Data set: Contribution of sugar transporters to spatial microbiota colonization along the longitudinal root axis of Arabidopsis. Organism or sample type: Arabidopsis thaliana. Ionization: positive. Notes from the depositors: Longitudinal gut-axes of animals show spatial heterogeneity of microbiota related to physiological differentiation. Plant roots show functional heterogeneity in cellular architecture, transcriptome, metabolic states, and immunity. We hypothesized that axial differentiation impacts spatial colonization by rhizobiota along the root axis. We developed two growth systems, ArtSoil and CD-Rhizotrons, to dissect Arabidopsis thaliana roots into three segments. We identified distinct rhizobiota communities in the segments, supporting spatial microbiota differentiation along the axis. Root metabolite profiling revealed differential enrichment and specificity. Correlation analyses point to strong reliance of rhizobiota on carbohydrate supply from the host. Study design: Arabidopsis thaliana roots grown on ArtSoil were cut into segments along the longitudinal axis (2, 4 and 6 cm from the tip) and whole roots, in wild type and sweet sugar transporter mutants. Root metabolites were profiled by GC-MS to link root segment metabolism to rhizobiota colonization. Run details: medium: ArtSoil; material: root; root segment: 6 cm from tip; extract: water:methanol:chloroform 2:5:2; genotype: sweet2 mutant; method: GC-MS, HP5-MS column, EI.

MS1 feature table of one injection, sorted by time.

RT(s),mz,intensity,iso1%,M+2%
576,84.0,2.3e3,-,-
576,143.0,2.3e3,-,-
576,113.0,2.2e3,-,-
576,159.0,2.2e3,-,-
576,142.0,2.2e3,-,-
576,128.0,2.1e3,-,-
576,173.1,3.9e3,-,-
576,231.1,2.2e3,-,-
577,185.0,2.1e3,-,-
579,221.1,1.2e4,24,12
579,281.0,6.9e3,23,20
579,355.0,4.9e3,35,22
579,267.0,4.5e3,-,-
579,443.1,3.4e3,-,-
579,230.1,2.5e3,-,-
579,255.1,2.4e3,29,-
580,146.1,2.1e3,-,-
583,202.0,4.7e3,-,-
583,100.0,3.5e3,-,-
583,243.0,3.0e3,26,21
583,215.1,2.8e3,-,-
585,103.0,4.3e3,-,-
586,247.0,5.8e3,21,10
586,116.0,3.7e3,-,-
586,101.0,3.2e3,-,-
586,102.0,2.5e3,-,-
586,217.0,2.4e3,-,-
586,86.9,2.1e3,-,-
586,198.0,2.2e3,-,-
587,95.0,2.1e3,-,-
588,240.0,6.1e3,23,14
589,267.0,3.3e3,30,29
589,443.1,2.8e3,-,-
589,221.1,1.2e4,25,17
589,355.1,3.8e3,37,27
589,117.0,1.8e4,-,-
589,281.0,6.2e3,30,19
589,118.0,3.4e3,-,-
589,116.0,3.2e3,-,-
589,306.1,9.2e3,34,17
